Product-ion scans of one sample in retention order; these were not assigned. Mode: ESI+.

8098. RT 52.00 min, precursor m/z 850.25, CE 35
m/z | I(rel)
815.76 | 0.067
814.77 | 0.714
814.13 | 0.309
576.81 | 0.143
518.88 | 0.096
502.96 | 0.287
445.09 | 0.277
429.06 | 0.227
371.03 | 0.268
355.05 | 1.000
341.09 | 0.159
325.07 | 0.060
281.22 | 0.321
267.06 | 0.110

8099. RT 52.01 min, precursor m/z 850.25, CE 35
m/z | I(rel)
833.62 | 0.957
832.64 | 0.654
816.12 | 0.243
815.49 | 1.000
805.67 | 0.802
793.65 | 0.217
739.64 | 0.195
719.44 | 0.264
638.54 | 0.244
637.30 | 0.744
623.73 | 0.228
576.78 | 0.202
356.22 | 0.338
281.19 | 0.195

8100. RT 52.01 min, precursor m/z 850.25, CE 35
m/z | I(rel)
816.70 | 0.103
815.72 | 1.000
815.00 | 0.281
503.89 | 0.102
502.90 | 0.083
445.98 | 0.099
445.01 | 0.088
430.13 | 0.107
371.99 | 0.091
371.02 | 0.100
356.16 | 0.289
355.12 | 0.379
282.11 | 0.079
281.15 | 0.122

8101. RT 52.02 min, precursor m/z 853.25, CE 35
m/z | I(rel)
835.72 | 0.294
834.48 | 0.152
817.65 | 1.000
816.54 | 0.604
506.05 | 0.154
504.09 | 0.115
502.83 | 0.110
447.17 | 0.148
445.95 | 0.103
357.26 | 0.327
356.13 | 0.263
355.14 | 0.348
341.15 | 0.103
283.27 | 0.116

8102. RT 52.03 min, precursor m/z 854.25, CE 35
m/z | I(rel)
835.65 | 0.079
818.74 | 1.000
817.89 | 0.379
795.78 | 0.062
446.94 | 0.068
373.05 | 0.068
371.03 | 0.063
358.12 | 0.104
357.11 | 0.309
356.30 | 0.139
355.12 | 0.081
283.24 | 0.085
269.13 | 0.069
267.08 | 0.080

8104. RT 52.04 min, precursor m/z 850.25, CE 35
m/z | I(rel)
814.66 | 0.871
814.00 | 0.127
576.69 | 0.156
518.97 | 0.091
502.93 | 0.298
444.91 | 0.307
429.05 | 0.253
370.99 | 0.248
355.17 | 1.000
341.02 | 0.127
325.19 | 0.061
297.15 | 0.041
281.23 | 0.319
267.18 | 0.114

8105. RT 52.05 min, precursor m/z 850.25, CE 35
m/z | I(rel)
850.30 | 0.219
833.65 | 0.448
832.82 | 0.460
815.61 | 1.000
805.69 | 0.750
747.69 | 0.204
645.85 | 0.230
637.41 | 0.441
489.60 | 0.328
356.32 | 0.205
355.63 | 0.542
325.13 | 0.261
321.26 | 0.225
281.35 | 0.339

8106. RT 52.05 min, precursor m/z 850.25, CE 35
m/z | I(rel)
816.69 | 0.793
815.72 | 1.000
504.87 | 0.150
503.95 | 0.157
446.97 | 0.103
445.97 | 0.155
444.97 | 0.126
428.97 | 0.148
371.02 | 0.143
357.24 | 0.369
356.18 | 0.493
355.15 | 0.741
282.16 | 0.129
281.17 | 0.248

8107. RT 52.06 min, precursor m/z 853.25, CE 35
m/z | I(rel)
817.65 | 0.654
816.54 | 1.000
578.71 | 0.082
505.01 | 0.083
446.07 | 0.084
429.15 | 0.083
374.06 | 0.122
373.07 | 0.084
371.94 | 0.134
357.12 | 0.292
356.14 | 0.187
355.19 | 0.353
283.26 | 0.117
281.25 | 0.139

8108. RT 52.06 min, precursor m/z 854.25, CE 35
m/z | I(rel)
836.63 | 0.073
835.66 | 0.082
818.60 | 1.000
817.38 | 0.358
579.15 | 0.052
505.98 | 0.072
504.90 | 0.064
431.13 | 0.082
373.04 | 0.100
358.12 | 0.106
357.14 | 0.165
356.07 | 0.151
354.99 | 0.189
267.18 | 0.055

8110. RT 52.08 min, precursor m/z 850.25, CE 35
m/z | I(rel)
814.67 | 0.833
813.89 | 0.156
576.67 | 0.159
518.97 | 0.086
502.92 | 0.255
445.06 | 0.241
428.99 | 0.224
370.98 | 0.255
355.10 | 1.000
341.16 | 0.111
325.05 | 0.051
296.97 | 0.044
281.18 | 0.258
267.03 | 0.135

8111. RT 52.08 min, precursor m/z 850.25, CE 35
m/z | I(rel)
833.69 | 1.000
832.70 | 0.432
815.12 | 0.555
805.60 | 0.980
791.54 | 0.412
763.67 | 0.609
723.83 | 0.370
705.32 | 0.554
691.68 | 0.516
637.35 | 0.925
513.66 | 0.361
489.43 | 0.616
356.10 | 0.509
281.17 | 0.354

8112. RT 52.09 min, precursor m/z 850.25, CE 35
m/z | I(rel)
816.66 | 0.344
815.73 | 1.000
814.76 | 0.142
503.96 | 0.117
502.97 | 0.110
445.94 | 0.144
429.03 | 0.106
372.09 | 0.096
370.96 | 0.138
357.07 | 0.164
356.17 | 0.297
355.22 | 0.542
282.05 | 0.094
281.18 | 0.201

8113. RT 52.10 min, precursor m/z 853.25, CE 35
m/z | I(rel)
835.21 | 0.096
834.31 | 0.131
817.52 | 0.638
816.48 | 1.000
806.54 | 0.106
578.64 | 0.115
430.80 | 0.118
429.36 | 0.083
371.95 | 0.085
357.25 | 0.301
356.26 | 0.281
355.04 | 0.374
283.21 | 0.076
281.26 | 0.169

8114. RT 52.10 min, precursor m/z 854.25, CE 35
m/z | I(rel)
835.89 | 0.123
818.69 | 0.560
817.69 | 1.000
817.01 | 0.234
506.01 | 0.103
504.93 | 0.102
446.23 | 0.084
371.10 | 0.088
358.16 | 0.098
357.15 | 0.387
356.14 | 0.172
355.17 | 0.234
283.19 | 0.107
281.19 | 0.087

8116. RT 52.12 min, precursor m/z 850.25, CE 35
m/z | I(rel)
814.60 | 0.900
813.56 | 0.055
576.73 | 0.131
518.88 | 0.094
502.93 | 0.250
445.10 | 0.276
429.05 | 0.213
371.09 | 0.266
355.21 | 1.000
341.04 | 0.122
325.24 | 0.041
297.19 | 0.056
281.14 | 0.252
267.08 | 0.143

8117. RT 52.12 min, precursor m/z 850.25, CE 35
m/z | I(rel)
833.86 | 0.604
833.00 | 0.454
815.58 | 1.000
805.66 | 0.378
725.06 | 0.252
637.43 | 0.472
595.70 | 0.234
519.92 | 0.349
489.31 | 0.480
371.25 | 0.260
356.07 | 0.313
355.20 | 0.424
341.28 | 0.246
281.20 | 0.317

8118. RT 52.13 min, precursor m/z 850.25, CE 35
m/z | I(rel)
816.55 | 0.465
815.56 | 1.000
503.99 | 0.102
502.90 | 0.095
446.05 | 0.107
445.00 | 0.145
429.02 | 0.107
371.98 | 0.088
371.08 | 0.100
357.23 | 0.126
356.20 | 0.296
355.12 | 0.381
282.10 | 0.085
281.19 | 0.155

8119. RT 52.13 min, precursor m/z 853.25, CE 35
m/z | I(rel)
835.63 | 0.266
834.64 | 0.305
817.58 | 1.000
816.68 | 0.577
595.68 | 0.261
506.00 | 0.172
503.28 | 0.194
445.98 | 0.188
428.89 | 0.176
358.21 | 0.248
357.14 | 0.592
356.17 | 0.430
355.12 | 0.303
282.19 | 0.253

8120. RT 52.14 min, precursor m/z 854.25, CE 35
m/z | I(rel)
836.23 | 0.128
835.51 | 0.137
818.67 | 0.525
817.73 | 1.000
816.87 | 0.284
504.76 | 0.078
447.00 | 0.079
373.26 | 0.077
370.90 | 0.064
358.19 | 0.066
357.15 | 0.241
356.16 | 0.144
355.08 | 0.123
281.57 | 0.122

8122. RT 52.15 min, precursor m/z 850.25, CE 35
m/z | I(rel)
814.59 | 0.911
813.76 | 0.081
592.83 | 0.047
576.81 | 0.107
518.99 | 0.092
502.97 | 0.292
445.06 | 0.241
429.07 | 0.234
371.03 | 0.270
355.14 | 1.000
341.12 | 0.139
325.15 | 0.082
281.25 | 0.274
267.13 | 0.125

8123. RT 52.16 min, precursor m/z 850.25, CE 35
m/z | I(rel)
833.68 | 0.239
815.47 | 1.000
805.63 | 0.226
637.31 | 0.294
577.64 | 0.144
503.99 | 0.156
489.40 | 0.155
446.02 | 0.173
430.19 | 0.145
429.09 | 0.130
356.20 | 0.318
355.26 | 0.885
282.20 | 0.134
281.13 | 0.250

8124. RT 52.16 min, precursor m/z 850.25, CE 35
m/z | I(rel)
816.72 | 0.446
815.68 | 1.000
814.87 | 0.184
503.88 | 0.131
502.94 | 0.093
445.96 | 0.122
444.96 | 0.091
430.00 | 0.108
370.98 | 0.112
357.19 | 0.214
356.19 | 0.369
355.16 | 0.563
281.16 | 0.185
267.03 | 0.102

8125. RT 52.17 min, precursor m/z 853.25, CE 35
m/z | I(rel)
835.84 | 0.233
834.84 | 0.316
817.66 | 1.000
816.65 | 0.278
795.86 | 0.140
767.60 | 0.175
638.33 | 0.135
432.15 | 0.127
430.96 | 0.154
358.20 | 0.194
357.22 | 0.263
356.22 | 0.133
355.42 | 0.170
281.21 | 0.122

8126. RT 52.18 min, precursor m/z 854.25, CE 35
m/z | I(rel)
835.83 | 0.265
818.71 | 0.546
817.73 | 1.000
817.06 | 0.462
579.07 | 0.078
505.00 | 0.107
504.01 | 0.089
431.18 | 0.100
372.34 | 0.082
358.16 | 0.108
357.08 | 0.260
356.07 | 0.206
355.16 | 0.156
283.19 | 0.084

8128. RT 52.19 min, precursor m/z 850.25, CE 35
m/z | I(rel)
814.64 | 0.822
813.90 | 0.153
576.74 | 0.142
518.84 | 0.099
502.93 | 0.289
445.02 | 0.285
429.17 | 0.233
371.05 | 0.246
355.13 | 1.000
341.06 | 0.131
325.07 | 0.049
297.04 | 0.058
281.22 | 0.281
267.14 | 0.134

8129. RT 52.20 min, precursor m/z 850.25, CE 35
m/z | I(rel)
833.66 | 0.450
832.69 | 1.000
815.68 | 0.657
807.36 | 0.227
805.63 | 0.616
793.66 | 0.473
790.62 | 0.252
637.42 | 0.626
624.54 | 0.199
586.66 | 0.211
489.11 | 0.248
445.33 | 0.306
356.12 | 0.366
355.26 | 0.239

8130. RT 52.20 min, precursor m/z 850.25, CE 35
m/z | I(rel)
816.67 | 0.770
815.67 | 1.000
503.97 | 0.136
503.03 | 0.174
445.95 | 0.122
430.14 | 0.174
429.16 | 0.132
372.08 | 0.118
371.02 | 0.190
357.23 | 0.202
356.16 | 0.565
355.15 | 0.776
281.09 | 0.207
267.18 | 0.136

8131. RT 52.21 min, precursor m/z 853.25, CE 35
m/z | I(rel)
835.81 | 0.210
834.95 | 0.619
817.48 | 1.000
816.57 | 0.828
806.86 | 0.166
793.53 | 0.127
579.21 | 0.148
504.25 | 0.167
446.08 | 0.139
445.05 | 0.151
429.92 | 0.128
357.12 | 0.316
356.24 | 0.163
355.17 | 0.439

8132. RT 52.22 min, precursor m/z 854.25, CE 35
m/z | I(rel)
836.99 | 0.107
835.99 | 0.508
818.70 | 0.667
817.72 | 1.000
817.09 | 0.239
506.18 | 0.072
447.37 | 0.073
372.33 | 0.095
359.12 | 0.079
358.20 | 0.138
357.24 | 0.304
356.16 | 0.211
355.03 | 0.223
267.23 | 0.076

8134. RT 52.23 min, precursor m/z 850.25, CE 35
m/z | I(rel)
814.71 | 0.804
814.02 | 0.190
576.61 | 0.191
519.05 | 0.100
502.94 | 0.274
445.10 | 0.307
429.07 | 0.223
371.10 | 0.206
355.13 | 1.000
341.09 | 0.141
325.05 | 0.068
297.04 | 0.068
281.16 | 0.291
267.04 | 0.102

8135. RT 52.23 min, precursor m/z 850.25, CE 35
m/z | I(rel)
833.52 | 0.555
832.60 | 0.663
815.88 | 0.756
805.67 | 0.532
790.48 | 0.452
637.33 | 0.634
444.96 | 0.296
430.16 | 0.326
370.75 | 0.253
356.20 | 0.458
355.16 | 1.000
281.25 | 0.468
267.04 | 0.268
251.12 | 0.252

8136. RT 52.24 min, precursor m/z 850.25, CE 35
m/z | I(rel)
833.61 | 0.172
817.09 | 0.163
816.31 | 0.469
815.45 | 1.000
805.78 | 0.161
504.15 | 0.125
446.04 | 0.136
444.96 | 0.179
430.26 | 0.141
429.10 | 0.181
370.94 | 0.126
356.16 | 0.322
355.15 | 0.682
281.17 | 0.319

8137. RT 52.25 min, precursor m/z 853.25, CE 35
m/z | I(rel)
835.53 | 0.361
834.67 | 0.413
817.66 | 0.561
816.70 | 1.000
815.46 | 0.141
806.67 | 0.140
577.83 | 0.113
446.18 | 0.161
357.13 | 0.318
356.23 | 0.394
355.17 | 0.239
341.11 | 0.116
281.16 | 0.113
267.23 | 0.172

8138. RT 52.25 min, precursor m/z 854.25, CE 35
m/z | I(rel)
836.53 | 0.335
835.65 | 0.484
818.27 | 1.000
817.28 | 0.649
809.50 | 0.097
796.62 | 0.092
795.60 | 0.119
599.34 | 0.104
578.74 | 0.122
504.83 | 0.114
357.34 | 0.172
355.18 | 0.205
283.25 | 0.105
281.28 | 0.119

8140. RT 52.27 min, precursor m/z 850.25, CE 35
m/z | I(rel)
814.71 | 0.819
814.07 | 0.259
576.79 | 0.123
518.93 | 0.095
503.03 | 0.297
444.95 | 0.265
429.09 | 0.251
371.08 | 0.238
355.17 | 1.000
341.05 | 0.135
325.11 | 0.068
297.08 | 0.043
281.14 | 0.303
267.16 | 0.118

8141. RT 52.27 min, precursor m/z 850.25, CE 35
m/z | I(rel)
833.51 | 0.564
832.63 | 0.485
815.73 | 1.000
814.98 | 0.328
805.81 | 0.498
804.67 | 0.336
637.46 | 0.369
594.49 | 0.314
577.31 | 0.310
568.77 | 0.322
356.17 | 0.587
355.12 | 0.714
282.26 | 0.380
281.25 | 0.474

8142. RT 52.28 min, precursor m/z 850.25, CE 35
m/z | I(rel)
834.69 | 0.170
833.61 | 0.525
816.81 | 0.770
815.96 | 0.704
815.26 | 0.414
805.74 | 0.239
795.52 | 0.164
637.31 | 0.273
429.14 | 0.204
373.39 | 0.157
357.15 | 0.154
356.22 | 0.438
355.14 | 1.000
281.27 | 0.395

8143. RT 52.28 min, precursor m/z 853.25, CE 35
m/z | I(rel)
835.76 | 0.332
834.97 | 0.382
834.34 | 0.171
817.64 | 1.000
816.54 | 0.300
807.76 | 0.143
806.82 | 0.142
709.11 | 0.129
447.05 | 0.168
445.82 | 0.116
431.28 | 0.118
357.13 | 0.267
356.17 | 0.338
355.09 | 0.269

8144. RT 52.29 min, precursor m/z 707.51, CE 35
m/z | I(rel)
690.83 | 0.149
689.59 | 0.867
688.61 | 0.273
663.43 | 0.097
647.34 | 0.159
609.21 | 0.152
595.54 | 0.214
592.82 | 0.080
568.73 | 0.079
533.49 | 0.172
453.29 | 0.104
439.35 | 0.111
378.31 | 0.137
377.28 | 1.000

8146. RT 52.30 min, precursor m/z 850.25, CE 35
m/z | I(rel)
814.76 | 0.773
814.04 | 0.263
576.66 | 0.181
518.89 | 0.088
502.97 | 0.260
445.06 | 0.283
429.05 | 0.256
370.98 | 0.251
355.13 | 1.000
341.10 | 0.140
325.10 | 0.066
296.96 | 0.065
281.10 | 0.275
267.08 | 0.139

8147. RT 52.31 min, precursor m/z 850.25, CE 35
m/z | I(rel)
833.73 | 0.448
832.85 | 0.718
815.69 | 1.000
814.83 | 0.452
805.69 | 0.303
578.20 | 0.236
576.68 | 0.254
502.87 | 0.324
444.94 | 0.258
371.01 | 0.458
356.18 | 0.664
355.11 | 0.634
341.22 | 0.243
282.32 | 0.258

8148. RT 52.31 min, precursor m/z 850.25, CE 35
m/z | I(rel)
834.71 | 0.409
833.66 | 0.678
816.74 | 0.480
816.01 | 0.763
815.23 | 1.000
805.84 | 0.220
793.17 | 0.229
637.28 | 0.493
505.20 | 0.186
372.06 | 0.198
356.18 | 0.449
355.16 | 0.723
282.15 | 0.188
281.06 | 0.287

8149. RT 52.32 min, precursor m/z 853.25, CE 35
m/z | I(rel)
835.51 | 0.295
834.68 | 0.685
817.87 | 0.612
817.05 | 1.000
816.13 | 0.470
807.74 | 0.250
806.60 | 0.427
767.61 | 0.323
705.40 | 0.215
637.57 | 0.212
503.96 | 0.190
357.14 | 0.621
356.11 | 0.317
355.11 | 0.458

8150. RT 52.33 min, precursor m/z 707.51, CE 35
m/z | I(rel)
691.68 | 0.070
690.80 | 0.145
689.56 | 0.608
688.52 | 0.238
663.84 | 0.099
661.56 | 0.180
647.48 | 0.116
646.65 | 0.069
633.45 | 0.104
595.64 | 0.161
533.51 | 0.070
519.55 | 0.105
378.32 | 0.095
377.37 | 1.000

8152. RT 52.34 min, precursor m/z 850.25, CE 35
m/z | I(rel)
814.61 | 0.956
813.79 | 0.102
576.64 | 0.152
518.83 | 0.102
502.95 | 0.295
444.99 | 0.317
429.19 | 0.258
371.02 | 0.283
355.11 | 1.000
341.18 | 0.129
325.12 | 0.082
297.16 | 0.059
281.19 | 0.333
267.12 | 0.135

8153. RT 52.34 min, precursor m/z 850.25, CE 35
m/z | I(rel)
833.68 | 0.487
832.63 | 0.452
815.54 | 0.983
814.67 | 0.854
805.57 | 0.428
637.33 | 0.356
577.58 | 0.310
503.84 | 0.225
502.89 | 0.287
445.04 | 0.255
428.98 | 0.286
370.95 | 0.291
356.15 | 0.514
355.10 | 1.000

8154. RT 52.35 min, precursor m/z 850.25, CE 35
m/z | I(rel)
834.69 | 0.177
833.56 | 0.264
816.86 | 0.316
816.21 | 0.456
815.36 | 1.000
805.55 | 0.210
793.90 | 0.214
637.35 | 0.186
519.10 | 0.175
446.16 | 0.207
445.21 | 0.180
356.15 | 0.268
354.98 | 0.294
282.12 | 0.161

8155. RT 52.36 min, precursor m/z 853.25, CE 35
m/z | I(rel)
835.78 | 0.478
834.85 | 1.000
817.67 | 0.555
816.82 | 0.581
815.98 | 0.265
807.80 | 0.207
795.87 | 0.202
579.80 | 0.319
505.18 | 0.230
446.39 | 0.203
372.42 | 0.200
357.22 | 0.270
356.15 | 0.241
355.13 | 0.386

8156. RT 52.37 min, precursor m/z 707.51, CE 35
m/z | I(rel)
689.56 | 0.928
688.53 | 0.200
647.57 | 0.107
646.37 | 0.074
643.47 | 0.091
635.49 | 0.084
633.50 | 0.089
618.64 | 0.082
605.55 | 0.081
595.51 | 0.138
535.22 | 0.075
530.78 | 0.085
378.34 | 0.151
377.32 | 1.000

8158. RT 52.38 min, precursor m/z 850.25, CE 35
m/z | I(rel)
815.68 | 0.066
814.67 | 0.780
813.98 | 0.233
576.84 | 0.112
518.81 | 0.091
502.96 | 0.274
445.05 | 0.276
429.05 | 0.221
370.96 | 0.211
355.12 | 1.000
341.12 | 0.105
325.22 | 0.057
281.16 | 0.299
267.21 | 0.113

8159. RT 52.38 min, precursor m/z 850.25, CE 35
m/z | I(rel)
832.53 | 0.721
815.65 | 0.944
814.64 | 0.688
805.64 | 0.271
776.38 | 0.181
637.33 | 0.554
605.58 | 0.186
577.72 | 0.237
445.04 | 0.324
429.23 | 0.232
372.16 | 0.221
371.15 | 0.275
356.18 | 0.387
355.11 | 1.000

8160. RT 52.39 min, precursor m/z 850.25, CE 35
m/z | I(rel)
833.76 | 0.324
816.64 | 0.396
815.69 | 1.000
805.53 | 0.203
777.44 | 0.175
637.35 | 0.256
503.16 | 0.172
446.08 | 0.149
430.15 | 0.196
357.33 | 0.251
356.20 | 0.344
355.13 | 0.763
281.20 | 0.180
267.03 | 0.154

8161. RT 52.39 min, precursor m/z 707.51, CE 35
m/z | I(rel)
691.63 | 0.112
689.57 | 0.844
688.67 | 0.352
661.61 | 0.142
647.68 | 0.107
609.63 | 0.161
595.51 | 0.145
577.62 | 0.092
533.48 | 0.118
519.49 | 0.101
445.39 | 0.071
437.49 | 0.073
378.51 | 0.143
377.36 | 1.000

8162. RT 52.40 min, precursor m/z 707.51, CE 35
m/z | I(rel)
692.62 | 0.082
691.60 | 1.000
690.67 | 0.141
651.68 | 0.035
649.31 | 0.036
637.56 | 0.033
611.52 | 0.081
597.60 | 0.135
595.71 | 0.041
581.49 | 0.050
553.59 | 0.030
379.46 | 0.135
378.49 | 0.038
377.30 | 0.044

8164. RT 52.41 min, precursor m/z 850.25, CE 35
m/z | I(rel)
814.60 | 0.838
813.66 | 0.093
576.75 | 0.155
518.88 | 0.107
502.92 | 0.252
444.92 | 0.266
429.19 | 0.219
370.96 | 0.280
355.12 | 1.000
341.09 | 0.159
325.16 | 0.058
296.99 | 0.060
281.17 | 0.278
267.18 | 0.114

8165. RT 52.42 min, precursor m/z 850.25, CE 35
m/z | I(rel)
833.71 | 0.226
832.96 | 0.290
815.67 | 0.737
814.71 | 1.000
805.70 | 0.224
804.47 | 0.144
502.88 | 0.331
445.04 | 0.336
371.10 | 0.188
356.07 | 0.264
355.14 | 0.614
341.13 | 0.239
281.06 | 0.240
267.18 | 0.123

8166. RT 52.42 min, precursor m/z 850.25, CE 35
m/z | I(rel)
834.53 | 0.241
833.58 | 0.567
816.87 | 0.351
816.00 | 1.000
815.01 | 0.298
806.68 | 0.333
805.43 | 0.545
637.29 | 0.294
505.18 | 0.254
503.99 | 0.309
446.08 | 0.271
357.19 | 0.299
356.20 | 0.389
355.10 | 0.567

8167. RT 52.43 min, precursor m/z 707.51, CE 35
m/z | I(rel)
690.67 | 0.161
689.51 | 1.000
688.61 | 0.262
661.64 | 0.094
648.59 | 0.084
647.49 | 0.105
646.42 | 0.074
635.32 | 0.069
609.44 | 0.076
595.67 | 0.196
535.39 | 0.073
533.43 | 0.079
519.55 | 0.090
377.29 | 0.990

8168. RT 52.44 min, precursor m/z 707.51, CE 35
m/z | I(rel)
692.57 | 0.104
691.59 | 1.000
690.66 | 0.143
651.59 | 0.029
623.53 | 0.034
611.61 | 0.117
597.55 | 0.173
581.47 | 0.030
567.52 | 0.043
457.41 | 0.032
379.37 | 0.131
378.37 | 0.083
377.27 | 0.054
303.51 | 0.042

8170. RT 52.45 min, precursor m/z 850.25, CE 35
m/z | I(rel)
814.64 | 0.915
814.01 | 0.130
576.80 | 0.150
519.00 | 0.086
503.07 | 0.238
445.00 | 0.280
429.03 | 0.250
371.02 | 0.269
355.13 | 1.000
341.06 | 0.155
325.17 | 0.072
281.11 | 0.337
267.16 | 0.129
251.15 | 0.055

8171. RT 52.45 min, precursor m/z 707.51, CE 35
m/z | I(rel)
690.50 | 0.113
689.57 | 0.776
688.48 | 0.221
661.82 | 0.071
647.69 | 0.060
646.65 | 0.103
609.85 | 0.105
595.35 | 0.103
577.48 | 0.092
533.56 | 0.075
475.23 | 0.080
378.41 | 0.108
377.29 | 1.000
283.28 | 0.078

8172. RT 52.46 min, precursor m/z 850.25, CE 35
m/z | I(rel)
833.62 | 0.744
832.70 | 0.717
815.90 | 0.771
815.10 | 0.783
805.69 | 0.465
805.07 | 0.226
637.36 | 0.655
577.41 | 0.489
513.82 | 0.233
489.09 | 0.303
445.18 | 0.410
356.18 | 0.644
355.18 | 1.000
281.20 | 0.219

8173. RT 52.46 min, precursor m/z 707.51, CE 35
m/z | I(rel)
692.53 | 0.141
691.57 | 1.000
690.66 | 0.149
637.51 | 0.044
623.57 | 0.033
611.56 | 0.080
597.43 | 0.127
595.56 | 0.046
581.48 | 0.047
525.46 | 0.037
379.28 | 0.123
378.19 | 0.054
377.27 | 0.049
303.35 | 0.043

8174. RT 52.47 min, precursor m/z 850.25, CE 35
m/z | I(rel)
834.70 | 0.615
833.60 | 0.656
816.71 | 1.000
815.81 | 0.946
805.61 | 0.359
767.51 | 0.319
637.46 | 0.487
594.02 | 0.271
578.93 | 0.385
504.04 | 0.271
372.51 | 0.286
356.09 | 0.553
355.12 | 0.893
281.25 | 0.440

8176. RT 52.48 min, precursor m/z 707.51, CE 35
m/z | I(rel)
691.62 | 0.365
690.59 | 0.415
689.51 | 0.815
688.75 | 0.732
687.73 | 0.335
687.08 | 0.290
671.40 | 0.277
669.52 | 0.192
661.40 | 0.210
653.59 | 0.445
652.94 | 0.203
595.54 | 0.322
378.37 | 0.240
377.30 | 1.000

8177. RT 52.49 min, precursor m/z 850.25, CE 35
m/z | I(rel)
832.60 | 0.654
831.72 | 0.817
814.71 | 0.700
814.06 | 0.494
789.56 | 0.425
787.57 | 0.322
761.43 | 0.178
586.77 | 0.259
502.91 | 0.358
489.52 | 0.185
444.91 | 0.250
370.90 | 0.297
355.19 | 1.000
281.24 | 0.365

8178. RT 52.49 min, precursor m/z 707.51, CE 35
m/z | I(rel)
692.65 | 0.109
691.53 | 1.000
651.61 | 0.030
637.66 | 0.034
621.35 | 0.037
611.60 | 0.109
609.57 | 0.039
597.74 | 0.084
581.62 | 0.036
539.59 | 0.029
457.42 | 0.035
379.40 | 0.109
378.34 | 0.031
377.48 | 0.053

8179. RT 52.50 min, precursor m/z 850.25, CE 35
m/z | I(rel)
833.59 | 0.876
832.62 | 1.000
815.97 | 0.314
815.07 | 0.987
805.66 | 0.460
793.72 | 0.327
791.56 | 0.405
703.48 | 0.520
586.54 | 0.303
577.70 | 0.268
555.54 | 0.282
489.36 | 0.286
356.14 | 0.490
355.17 | 0.488

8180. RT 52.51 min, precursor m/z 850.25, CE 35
m/z | I(rel)
834.60 | 0.332
833.57 | 1.000
816.83 | 0.534
816.20 | 0.241
815.51 | 0.709
806.84 | 0.379
805.74 | 0.552
737.84 | 0.248
637.47 | 0.263
577.66 | 0.247
505.22 | 0.266
357.09 | 0.327
356.30 | 0.245
355.05 | 0.427

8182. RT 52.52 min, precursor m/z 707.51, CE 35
m/z | I(rel)
691.59 | 0.447
690.62 | 0.375
689.63 | 1.000
688.83 | 0.360
687.72 | 0.415
671.08 | 0.172
653.47 | 0.223
645.51 | 0.165
609.30 | 0.185
595.65 | 0.170
519.30 | 0.200
378.33 | 0.374
377.31 | 0.858
375.41 | 0.182

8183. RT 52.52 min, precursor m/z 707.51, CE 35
m/z | I(rel)
692.60 | 0.160
691.65 | 1.000
691.05 | 0.287
637.61 | 0.080
611.59 | 0.099
597.76 | 0.126
595.50 | 0.040
581.50 | 0.051
489.56 | 0.039
481.43 | 0.035
457.03 | 0.055
379.46 | 0.146
378.38 | 0.069
377.37 | 0.049

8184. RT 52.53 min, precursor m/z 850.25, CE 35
m/z | I(rel)
832.68 | 0.403
831.58 | 1.000
819.84 | 0.182
814.48 | 0.896
803.59 | 0.219
790.48 | 0.204
789.51 | 0.211
761.44 | 0.268
719.69 | 0.168
703.49 | 0.179
503.02 | 0.233
370.99 | 0.274
355.26 | 0.539
281.17 | 0.256

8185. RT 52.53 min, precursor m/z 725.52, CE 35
m/z | I(rel)
707.59 | 1.000
706.69 | 0.430
637.58 | 0.159
627.67 | 0.148
623.51 | 0.148
613.67 | 0.334
612.65 | 0.174
609.59 | 0.101
595.49 | 0.166
583.54 | 0.104
581.53 | 0.089
553.39 | 0.125
539.57 | 0.114
469.35 | 0.103

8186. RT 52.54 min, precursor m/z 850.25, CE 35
m/z | I(rel)
833.68 | 0.869
832.71 | 0.975
818.76 | 0.346
815.49 | 0.950
814.58 | 0.715
805.64 | 0.833
705.71 | 0.324
677.65 | 0.264
637.48 | 0.519
586.81 | 0.477
577.82 | 0.349
548.56 | 0.257
356.36 | 0.331
355.28 | 1.000

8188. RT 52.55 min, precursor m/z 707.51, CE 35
m/z | I(rel)
691.66 | 0.519
690.50 | 0.468
689.57 | 1.000
688.70 | 0.636
687.69 | 0.457
671.18 | 0.331
653.35 | 0.186
647.53 | 0.182
645.53 | 0.292
617.42 | 0.174
609.34 | 0.180
607.41 | 0.182
449.40 | 0.179
377.37 | 0.914

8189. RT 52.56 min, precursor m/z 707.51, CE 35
m/z | I(rel)
692.57 | 0.214
691.65 | 1.000
690.91 | 0.184
665.63 | 0.041
611.44 | 0.157
609.65 | 0.040
597.63 | 0.115
595.54 | 0.056
581.52 | 0.040
553.59 | 0.051
457.53 | 0.059
379.43 | 0.132
378.33 | 0.076
377.31 | 0.113

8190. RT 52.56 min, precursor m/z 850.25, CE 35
m/z | I(rel)
849.95 | 0.570
832.64 | 0.381
831.55 | 0.759
814.50 | 1.000
805.89 | 0.160
719.57 | 0.153
705.48 | 0.172
575.44 | 0.179
572.30 | 0.154
550.33 | 0.144
444.97 | 0.221
371.10 | 0.174
355.17 | 0.731
281.27 | 0.299

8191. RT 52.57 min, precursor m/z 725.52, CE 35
m/z | I(rel)
707.52 | 1.000
706.58 | 0.323
637.51 | 0.160
627.64 | 0.104
623.57 | 0.129
613.58 | 0.356
612.63 | 0.134
611.59 | 0.101
609.53 | 0.108
595.57 | 0.094
581.61 | 0.094
567.46 | 0.087
553.52 | 0.087
469.35 | 0.131

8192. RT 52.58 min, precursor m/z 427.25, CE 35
m/z | I(rel)
409.32 | 0.063
353.22 | 0.027
339.29 | 0.022
315.18 | 1.000
301.26 | 0.301
297.17 | 0.059
295.24 | 0.028
267.15 | 0.059
209.17 | 0.025
202.98 | 0.041
189.07 | 0.050
185.09 | 0.139
171.12 | 0.026
167.03 | 0.089

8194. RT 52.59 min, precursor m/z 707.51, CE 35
m/z | I(rel)
691.65 | 0.260
690.70 | 0.441
689.55 | 0.979
688.46 | 0.169
687.57 | 0.176
671.69 | 0.179
670.86 | 0.173
654.59 | 0.150
653.40 | 0.348
605.42 | 0.135
595.56 | 0.149
517.24 | 0.157
378.28 | 0.231
377.28 | 1.000

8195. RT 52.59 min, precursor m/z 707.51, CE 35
m/z | I(rel)
692.60 | 0.158
691.63 | 1.000
691.03 | 0.407
651.48 | 0.047
611.52 | 0.101
609.40 | 0.048
597.64 | 0.113
595.58 | 0.051
581.59 | 0.041
457.31 | 0.041
379.45 | 0.123
378.36 | 0.069
377.29 | 0.110
303.32 | 0.046

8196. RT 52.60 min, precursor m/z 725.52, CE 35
m/z | I(rel)
707.53 | 1.000
706.52 | 0.348
637.68 | 0.182
627.21 | 0.095
623.50 | 0.161
613.62 | 0.367
612.76 | 0.148
611.58 | 0.116
609.53 | 0.109
595.41 | 0.125
569.61 | 0.082
567.51 | 0.109
539.52 | 0.092
469.39 | 0.138

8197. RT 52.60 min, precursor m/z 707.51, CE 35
m/z | I(rel)
707.54 | 0.086
691.58 | 1.000
690.70 | 0.519
689.57 | 0.600
665.08 | 0.084
648.65 | 0.069
647.74 | 0.062
519.36 | 0.075
452.73 | 0.060
379.32 | 0.184
378.36 | 0.161
377.34 | 0.886
376.71 | 0.099
301.39 | 0.084

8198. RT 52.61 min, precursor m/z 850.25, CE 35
m/z | I(rel)
832.64 | 0.548
831.71 | 0.613
815.12 | 0.197
814.38 | 0.777
806.66 | 0.184
776.64 | 0.171
747.87 | 0.180
576.51 | 0.178
571.52 | 0.209
502.80 | 0.294
428.98 | 0.230
370.98 | 0.322
355.12 | 1.000
281.21 | 0.224

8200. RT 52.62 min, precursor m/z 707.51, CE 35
m/z | I(rel)
691.72 | 0.212
690.73 | 0.240
689.60 | 0.853
688.51 | 0.246
687.66 | 0.299
671.38 | 0.181
653.31 | 0.310
647.32 | 0.272
645.73 | 0.210
609.60 | 0.157
595.26 | 0.168
379.41 | 0.110
378.29 | 0.183
377.34 | 1.000

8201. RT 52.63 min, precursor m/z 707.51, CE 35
m/z | I(rel)
692.68 | 0.138
691.66 | 1.000
690.69 | 0.108
663.52 | 0.041
651.57 | 0.050
623.48 | 0.040
611.51 | 0.092
597.67 | 0.061
595.41 | 0.042
581.31 | 0.035
567.56 | 0.040
379.46 | 0.103
378.40 | 0.073
377.44 | 0.115

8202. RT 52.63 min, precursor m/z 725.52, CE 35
m/z | I(rel)
707.57 | 1.000
706.65 | 0.406
637.53 | 0.165
627.65 | 0.091
623.54 | 0.117
613.60 | 0.314
612.61 | 0.152
611.51 | 0.081
609.50 | 0.080
595.51 | 0.113
581.59 | 0.095
567.46 | 0.075
539.45 | 0.082
469.44 | 0.168

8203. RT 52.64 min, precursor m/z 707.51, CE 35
m/z | I(rel)
692.54 | 0.077
691.61 | 1.000
690.73 | 0.675
689.63 | 0.869
663.44 | 0.060
662.72 | 0.066
661.76 | 0.071
595.43 | 0.146
533.47 | 0.071
518.71 | 0.067
507.53 | 0.088
379.30 | 0.118
378.46 | 0.163
377.36 | 0.916

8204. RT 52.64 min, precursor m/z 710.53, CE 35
m/z | I(rel)
693.63 | 0.058
692.62 | 0.504
691.64 | 1.000
665.56 | 0.043
651.51 | 0.052
623.57 | 0.035
611.52 | 0.038
598.62 | 0.038
597.68 | 0.052
595.50 | 0.036
581.46 | 0.039
457.36 | 0.037
379.39 | 0.181
303.39 | 0.040

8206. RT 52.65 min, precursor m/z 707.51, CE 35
m/z | I(rel)
691.68 | 0.437
690.58 | 0.472
689.54 | 0.687
688.83 | 0.269
687.65 | 0.539
672.37 | 0.163
671.30 | 0.286
653.39 | 0.258
646.90 | 0.136
595.40 | 0.139
391.42 | 0.127
378.33 | 0.336
377.39 | 1.000
375.50 | 0.128

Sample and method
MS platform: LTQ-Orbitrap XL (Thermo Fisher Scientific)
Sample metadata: a blank or control run
Dataset: Medicago truncatula shoot metabolite analysis using stable isotopes
